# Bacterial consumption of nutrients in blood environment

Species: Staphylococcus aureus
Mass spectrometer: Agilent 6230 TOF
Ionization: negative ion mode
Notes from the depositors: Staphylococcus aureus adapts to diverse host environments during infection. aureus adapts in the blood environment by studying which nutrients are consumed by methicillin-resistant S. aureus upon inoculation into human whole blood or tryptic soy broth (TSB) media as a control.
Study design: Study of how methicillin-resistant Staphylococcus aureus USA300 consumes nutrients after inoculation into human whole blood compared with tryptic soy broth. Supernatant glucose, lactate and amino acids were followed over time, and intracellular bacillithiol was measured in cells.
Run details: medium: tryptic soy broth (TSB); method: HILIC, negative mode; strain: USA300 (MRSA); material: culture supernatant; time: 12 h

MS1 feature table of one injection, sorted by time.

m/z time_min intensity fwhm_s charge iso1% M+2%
286.918 0.26 6.3e3 21 - - -
194.911 0.26 5.5e3 5 - - -
124.954 0.36 9.6e3 31 - - -
239.085 0.37 5.6e3 22 - - -
194.909 0.62 5.7e3 21 - - -
377.069 0.74 4.5e4 4 - - -
231.030 0.74 4.5e4 6 - - -
253.016 0.74 3.9e4 5 - - -
309.043 0.74 3.7e4 5 - - -
277.019 0.74 1.9e4 5 - - -
201.021 0.76 4.6e4 6 - - -
331.104 0.76 3.1e4 5 - - -
172.990 0.76 3.1e4 6 - - -
363.037 0.76 2.1e4 5 - - -
245.009 0.76 2.0e4 4 - - -
291.067 0.76 1.8e4 5 - - -
215.036 0.76 1.7e4 6 - - -
114.932 0.76 1.5e4 7 - - -
1124.005 0.76 8.5e3 6 - - -
1138.020 0.76 7.3e3 5 - - -
452.057 0.76 7.2e3 5 - - -
518.090 0.77 4.7e4 5 1 29 16
1108.010 0.77 3.8e4 6 1 32 38
226.802 0.77 2.7e4 4 - - -
1158.987 0.77 2.6e4 9 1 31 18
276.894 0.77 2.2e4 4 - - -
327.047 0.77 1.8e4 4 - - -
158.923 0.77 1.7e4 5 - - -
252.947 0.77 1.6e4 6 - - -
192.962 0.77 1.5e4 6 - - -
383.058 0.77 1.5e4 6 - - -
298.040 0.77 1.5e4 5 - - -
349.025 0.77 1.5e4 6 - - -
212.001 0.77 1.3e4 6 - - -
415.082 0.77 1.3e4 4 - - -
503.038 0.77 1.2e4 4 1 38 58
449.068 0.77 1.2e4 5 - - -
417.050 0.77 1.1e4 4 - - -
184.910 0.77 1.1e4 4 - - -
449.768 0.77 9.9e3 4 - - -
663.479 0.77 9.8e3 4 - - -
357.835 0.77 8.2e3 5 - - -
355.838 0.77 8.2e3 5 - - -
312.024 0.77 7.4e3 4 - - -
474.063 0.77 7.2e3 7 - - -
515.068 0.77 5.3e3 4 - - -
367.967 0.77 5.2e3 5 - - -
254.963 0.79 3.7e4 7 - - -
349.874 0.79 2.6e4 6 - - -
79.957 0.79 2.5e4 9 - - -
409.976 0.79 2.4e4 12 - - -
550.116 0.79 1.7e4 5 - - -
392.005 0.79 1.4e4 6 - - -
379.967 0.79 1.3e4 10 - - -
455.013 0.79 1.2e4 3 - - -
384.061 0.79 1.1e4 6 - - -
182.013 0.79 8.7e3 8 - - -
458.067 0.79 8.6e3 5 - - -
335.938 0.79 7.8e3 4 - - -
235.985 0.79 7.8e3 5 - - -
627.108 0.79 7.1e3 7 - - -
385.060 0.79 6.3e3 6 - - -
323.986 0.79 5.6e3 7 - - -
578.861 0.79 5.5e3 10 - - -
463.077 0.79 5.4e3 10 - - -
498.086 0.79 5.3e3 9 - - -
637.148 0.81 3.8e4 7 1 36 18
424.084 0.81 2.8e4 8 - - -
305.961 0.81 1.2e4 7 - - -
290.068 0.81 1.1e4 8 - - -
373.037 0.81 7.5e3 6 - - -
84.951 0.81 6.9e3 8 - - -
451.988 0.81 6.3e3 13 - - -
481.971 0.81 6.1e3 6 - - -
153.018 0.82 2.5e4 8 - - -
200.953 0.82 2.2e4 8 - - -
286.005 0.82 2.0e4 8 - - -
270.750 0.82 2.0e4 5 - - -
268.749 0.82 1.6e4 4 - - -
341.029 0.82 1.2e4 9 - - -
154.974 0.82 9.7e3 11 - - -
359.018 0.82 7.7e3 9 - - -
219.992 0.82 7.2e3 8 - - -
395.963 0.82 7.0e3 8 - - -
389.042 0.82 6.8e3 6 - - -
200.813 0.82 6.7e3 6 - - -
198.815 0.82 6.3e3 14 - - -
797.249 0.82 6.2e3 6 - - -
314.725 0.82 5.5e3 4 - - -
220.767 0.84 4.1e4 13 - - -
241.758 0.84 4.1e4 11 - - -
480.959 0.84 3.5e4 11 - - -
243.757 0.84 3.1e4 10 - - -
229.962 0.84 2.8e4 6 - - -
232.975 0.84 2.1e4 6 - - -
239.759 0.84 1.9e4 12 - - -
445.733 0.84 1.9e4 10 - - -
289.949 0.84 1.7e4 6 - - -
329.012 0.84 1.5e4 7 - - -
255.993 0.84 1.4e4 8 - - -
